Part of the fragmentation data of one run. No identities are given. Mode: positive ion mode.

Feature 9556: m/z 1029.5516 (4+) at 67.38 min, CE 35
<MZ>1383.5211 1228.4929 1010.9872 1509.6903 1196.8713 957.4489 1418.7518 1240.4871 1044.1140 1266.8770 1132.4324 939.5620 1168.9277 1074.5958 1139.1956 1247.1398 928.3938 830.5881</MZ>
<RelativeIntensity>1000 406 363 361 348 335 326 306 296 283 273 271 258 248 247 222 220 214</RelativeIntensity>

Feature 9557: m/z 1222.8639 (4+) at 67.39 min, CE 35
<MZ>1491.7347 1275.1729 1485.7098 1442.3733 1370.3527 1408.0544 1492.6932 1408.8096 1176.0066 1180.7820 1276.0398 1063.5273 1486.5765 1480.0092 1774.7509 1269.1638 989.9626 1268.3223</MZ>
<RelativeIntensity>1000 360 223 160 128 115 114 91 79 76 56 55 51 50 49 48 43 43</RelativeIntensity>

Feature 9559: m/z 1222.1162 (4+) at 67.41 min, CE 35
<MZ>1491.3094 1369.6312 1407.8529 1442.4526 1090.1853 1274.4570 1297.2925 779.2932 1441.3195 1490.5079 879.0757 1485.2123 1662.4252 808.2915 1203.5591 1552.3712 1429.0514 1137.6069</MZ>
<RelativeIntensity>1000 751 632 317 311 289 248 243 240 240 220 184 177 177 171 163 148 143</RelativeIntensity>

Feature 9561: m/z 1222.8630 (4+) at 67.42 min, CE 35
<MZ>1491.8976 1275.0807 1408.2626 1485.5935 1486.3619 1409.0590 1370.3334 1442.4111 1269.1692 1064.4873 1436.7888 1492.9807 1466.0541 1063.4543 1275.9015 413.2761 1774.7253 1176.8748</MZ>
<RelativeIntensity>1000 504 352 187 154 142 139 136 98 96 94 87 84 83 77 71 70 70</RelativeIntensity>

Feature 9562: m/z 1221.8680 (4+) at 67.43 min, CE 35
<MZ>1090.1981 1407.7159 990.1482 1345.2078 1490.6407 1240.3030 1177.0369 1128.4785 878.1610 1203.2700 1296.8452 1244.2384 1372.2787 1728.5720 1484.0486 1204.4448 879.1572 1320.9360</MZ>
<RelativeIntensity>1000 651 585 505 447 399 369 346 284 264 263 258 253 227 225 206 205 205</RelativeIntensity>

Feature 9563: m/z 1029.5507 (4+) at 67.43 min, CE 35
<MZ>1430.8652 775.0829 852.0111 926.4244 967.8885 909.1504 1379.6935 860.5552 1156.4396 1289.4648 457.3361 672.3979 602.0753 1382.5177 1090.7656 1283.4436 1016.1812 789.5260</MZ>
<RelativeIntensity>1000 900 793 762 730 598 553 521 519 486 485 485 462 456 450 416 383 382</RelativeIntensity>

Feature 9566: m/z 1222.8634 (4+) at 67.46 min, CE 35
<MZ>1491.9318 1275.0487 1485.5394 1486.1423 1408.3475 1442.9491 1268.8340 1275.7654 1175.9532 1090.2310 1047.3438 1773.7097 985.7515 1573.9580 1346.5488 1062.9110 1114.6890 1465.8792</MZ>
<RelativeIntensity>1000 355 355 281 281 175 138 96 85 84 79 77 74 69 69 61 57 54</RelativeIntensity>

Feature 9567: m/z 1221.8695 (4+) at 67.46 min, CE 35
<MZ>1089.9841 624.8331 879.2069 1684.3374 1273.7135 1357.9053 651.5610 1344.1616 1294.6971 989.8889 1135.0608 777.9546 856.1438 964.7170 1176.6118 1158.1321 1789.1594 890.1437</MZ>
<RelativeIntensity>1000 474 298 232 225 223 223 212 189 188 178 144 144 144 144 144 133 133</RelativeIntensity>

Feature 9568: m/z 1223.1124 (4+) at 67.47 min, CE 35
<MZ>1492.0343 1275.1096 1486.3114 1408.8053 1442.6644 1063.3342 1370.7101 1492.8286 1491.3446 1176.6235 1485.6732 1064.4099 1408.1647 1265.9122 1268.7583 413.3470 1114.9608 1275.9236</MZ>
<RelativeIntensity>1000 451 385 356 179 158 146 141 123 118 115 101 97 85 76 73 72 61</RelativeIntensity>

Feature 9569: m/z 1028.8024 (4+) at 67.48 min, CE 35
<MZ>1095.7324 1015.1705 1000.6407 1187.0408 1227.6387 990.3861 829.7451 837.5535 1224.5709 613.1429 1017.1055 1012.2595</MZ>
<RelativeIntensity>1000 768 640 635 601 466 336 336 308 273 273 238</RelativeIntensity>

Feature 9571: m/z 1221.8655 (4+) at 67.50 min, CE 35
<MZ>1113.1738 1203.8076 990.0516 1490.2345 1090.1536 1175.1782 1274.1458 1407.8365 1788.9280 1203.1467 798.4923 878.0850 559.9888 1070.8005 1113.8876 775.2502 890.1172 1020.9458</MZ>
<RelativeIntensity>1000 881 864 738 603 602 559 475 474 433 413 412 410 388 366 349 345 324</RelativeIntensity>

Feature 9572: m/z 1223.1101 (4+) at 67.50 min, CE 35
<MZ>1492.0956 1274.9960 1275.8384 1485.8231 1370.7695 1493.0352 1408.8109 1063.5765 1479.9672 1114.6497 1491.4589 1486.4340 1442.6960 1408.2080 1370.1378 1177.0955 1269.4180 1402.6671</MZ>
<RelativeIntensity>1000 361 286 284 177 160 135 121 115 107 97 96 92 82 76 70 69 67</RelativeIntensity>

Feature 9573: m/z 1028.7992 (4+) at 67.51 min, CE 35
<MZ>439.0949 940.5537 1012.9504 1347.4075 966.2761 885.9242 983.6501 853.5006 1748.3069 979.2693 936.8868 1010.5526 1136.2214 896.3025 1255.4745 1346.3469 1142.1653 807.1455</MZ>
<RelativeIntensity>1000 971 970 583 577 517 517 457 456 433 426 426 398 396 396 366 365 336</RelativeIntensity>

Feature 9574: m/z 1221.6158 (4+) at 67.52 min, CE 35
<MZ>1090.2512 989.9956 1113.7268 1572.5237 1690.0521 1014.8069 1462.3109 1406.7260 978.4260 1441.2355 1070.1366 1203.5571 1058.2629 1274.4843 1531.4374 862.5248 766.2870 896.9777</MZ>
<RelativeIntensity>1000 725 676 416 412 397 381 379 332 330 265 252 249 235 232 232 215 199</RelativeIntensity>

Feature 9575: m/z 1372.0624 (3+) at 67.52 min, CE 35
<MZ>1212.2008 1817.5665 1818.2498 1816.8357 1262.1062 1262.9642 1246.2736 1668.0804 1667.1344 1420.2621 1868.8025 1319.3250 1197.1904 1421.2291 1477.5417 1233.0583 1211.4130 1233.9424</MZ>
<RelativeIntensity>1000 671 622 376 305 305 291 206 176 168 142 116 107 101 94 92 84 78</RelativeIntensity>

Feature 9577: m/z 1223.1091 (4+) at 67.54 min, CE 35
<MZ>1491.8975 1485.8947 1275.4373 1408.7194 1492.7401 1442.5342 1486.6946 1176.4106 1063.5629 1274.6864 1370.9746 1480.0013 1114.6620 1436.7274 1269.0037 1408.0455 1493.4528 1370.1185</MZ>
<RelativeIntensity>1000 386 365 311 213 209 158 124 106 93 89 77 70 58 54 53 51 48</RelativeIntensity>

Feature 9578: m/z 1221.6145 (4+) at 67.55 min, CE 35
<MZ>877.9518 1090.0737 978.0056 1132.1893 1465.1498 1202.6292 863.5421 1123.6122 1624.8694 1190.5160 1203.6560 753.6619 1247.4731 983.0616 1070.0884 1159.1038 866.1008 1175.9697</MZ>
<RelativeIntensity>1000 996 526 494 339 338 288 272 258 240 239 238 221 197 171 171 170 154</RelativeIntensity>

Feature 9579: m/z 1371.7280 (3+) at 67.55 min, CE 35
<MZ>1212.0367 1816.9213 1817.5862 1262.0063 1818.2141 1211.2903 1262.9050 1667.7496 1246.1212 1477.0602 1420.6191 1319.1492 1245.4314 1197.2590 1666.9056 1609.1461 1551.1617 1868.1249</MZ>
<RelativeIntensity>1000 959 443 399 338 247 165 162 159 157 145 142 136 127 118 105 99 96</RelativeIntensity>

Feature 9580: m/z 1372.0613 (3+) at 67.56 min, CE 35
<MZ>1212.1309 1818.2208 1817.5065 1262.6975 1816.8712 1246.2534 1420.6285 1667.3873 1477.7106 1261.6514 1319.2358 1668.2831 1868.8348 1206.1252 1233.1235 1609.1218 1197.9150 1476.8473</MZ>
<RelativeIntensity>1000 672 559 502 369 287 150 139 128 125 116 114 100 88 72 68 66 62</RelativeIntensity>

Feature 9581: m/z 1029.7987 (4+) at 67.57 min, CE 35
<MZ>1197.9121 1200.7081 626.9224 1719.9926 780.8297 1287.2681 1053.0146 729.9044 822.5753 1389.7189 831.9781 1213.0413 1373.5614 689.8262 1383.5061 1404.0829 1267.5232 917.5339</MZ>
<RelativeIntensity>1000 999 931 845 776 767 727 696 659 657 655 554 553 530 492 487 450 449</RelativeIntensity>

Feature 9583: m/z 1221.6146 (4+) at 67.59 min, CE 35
<MZ>1203.7505 1485.1656 1090.5529 1491.5334 1089.9524 990.2261 960.9980 978.0919 878.0251 1279.8979 513.8682 1176.8804 1133.5413 1273.4685 1045.8064 1057.9971 916.5468 502.7116</MZ>
<RelativeIntensity>1000 977 937 901 870 855 781 684 561 538 536 439 391 391 320 318 294 269</RelativeIntensity>

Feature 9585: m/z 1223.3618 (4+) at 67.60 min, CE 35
<MZ>1492.0514 1492.8361 1275.3605 1408.9285 1485.9755 1486.5896 1370.7438 1442.7245 1063.4268 1276.2197 1114.6781 1176.9297 1268.9851 1269.8530 1480.0145 1443.5225 413.3347 1064.5638</MZ>
<RelativeIntensity>1000 795 503 466 321 294 253 214 141 129 115 107 103 76 72 70 66 58</RelativeIntensity>

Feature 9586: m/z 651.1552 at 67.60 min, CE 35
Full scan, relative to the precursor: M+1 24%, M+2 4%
<MZ>271.1191 519.1589 433.1218 565.1702 475.2341 501.2760 633.2911 632.4123 403.3533 619.1896 607.3257</MZ>
<RelativeIntensity>1000 618 47 45 33 23 23 19 17 11 10</RelativeIntensity>

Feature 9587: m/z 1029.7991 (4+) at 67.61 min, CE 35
<MZ>1183.3699 1227.8560 1034.1760 709.7389 585.4606 1169.0613 853.3049 1277.8436 1293.9507 1016.8694 1091.7041 705.0845 1196.5906 1383.3450 970.8447 1228.7240 958.0009 999.6902</MZ>
<RelativeIntensity>1000 644 642 633 582 527 481 442 402 401 381 370 342 342 323 302 284 266</RelativeIntensity>

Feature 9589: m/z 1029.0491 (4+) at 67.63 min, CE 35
<MZ>944.7876 1356.4476 295.5247 1384.2834 471.3904 1315.2675 1853.7899 579.6333 996.3535 1011.9711 1205.4390 578.4738 1323.9691 1582.4850 966.9171 984.7665</MZ>
<RelativeIntensity>1000 609 541 541 509 467 401 395 361 360 326 324 323 290 257 255</RelativeIntensity>

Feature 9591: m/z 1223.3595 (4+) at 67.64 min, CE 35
<MZ>1492.0969 1492.8707 1275.2725 1443.0031 1486.0234 1408.6323 1409.3881 1275.9695 1370.6456 1176.6505 1063.5422 1480.2440 1486.8475 1269.4971 1371.3236 1436.7803 1403.0465 1115.0457</MZ>
<RelativeIntensity>1000 370 337 326 296 222 164 134 113 107 92 88 87 84 64 62 56 55</RelativeIntensity>

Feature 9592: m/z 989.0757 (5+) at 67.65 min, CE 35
<MZ>1333.9117 1167.5732 1407.9293 1132.6135 1332.9601 1128.0535 1501.6692 1201.6187 1193.9888 1502.4785 1203.3164 903.4363 640.5863 1407.0382 839.2235 1168.3145 1206.8086 1121.3171</MZ>
<RelativeIntensity>1000 615 608 584 562 501 495 488 475 445 423 382 375 333 316 315 298 296</RelativeIntensity>

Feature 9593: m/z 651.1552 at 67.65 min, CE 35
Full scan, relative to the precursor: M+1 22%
<MZ>271.1359 519.1358 565.1429 433.1672 475.1199 618.2816 403.1627 501.2673 607.0522</MZ>
<RelativeIntensity>1000 651 55 37 27 25 23 21 11</RelativeIntensity>

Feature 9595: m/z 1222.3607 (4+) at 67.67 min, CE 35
<MZ>1090.2046 1465.7076 1490.7749 1464.9384 877.9404 1128.2257 1491.5992 1475.0277 878.9855 1044.6692 960.6738 1045.5463 648.4849 1298.2310 1206.5706 1387.6747 1486.0438 1321.2910</MZ>
<RelativeIntensity>1000 860 791 778 735 694 655 653 598 557 542 529 523 516 509 508 447 433</RelativeIntensity>

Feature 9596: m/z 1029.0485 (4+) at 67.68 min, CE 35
<MZ>976.6455 788.7454 1013.4030 951.0963 848.4628 585.3118</MZ>
<RelativeIntensity>1000 981 822 594 434 327</RelativeIntensity>

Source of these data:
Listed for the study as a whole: Petroselinum crispum, blank sample
Acquired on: LTQ-FT (Thermo Fisher Scientific)
This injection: treatment: cultivation shelf grown, 15N labeled; organism: Petroselinum crispum; cultivar: Paramount; tissue: shoot
Data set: LC-MS analysis of parsley
